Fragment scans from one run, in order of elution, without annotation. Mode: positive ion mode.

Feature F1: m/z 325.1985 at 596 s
strong (>30%): 325.1979
medium (5-30%): 247.2379 187.0312 90.9780 220.9079 190.8978

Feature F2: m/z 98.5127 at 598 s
strong (>30%): 97.0113 88.9993 88.0081 87.0089
medium (5-30%): 84.9457 87.0403 92.9739

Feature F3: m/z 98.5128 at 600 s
strong (>30%): 87.0060
medium (5-30%): 87.9968 93.9486 96.0938

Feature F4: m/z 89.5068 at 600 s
strong (>30%): 87.0052
medium (5-30%): 77.9988 87.9952
weak (<5%): 81.9418

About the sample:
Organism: Homo sapiens
Acquired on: maXis
Study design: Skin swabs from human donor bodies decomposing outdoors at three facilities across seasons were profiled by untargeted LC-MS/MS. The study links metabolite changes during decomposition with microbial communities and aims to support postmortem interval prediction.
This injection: material: skin swab; extract: 80% methanol; clinical group: deceased; treatment: decomposition of donor body outdoors; method: reverse phase C18, positive ESI, maXis II
Data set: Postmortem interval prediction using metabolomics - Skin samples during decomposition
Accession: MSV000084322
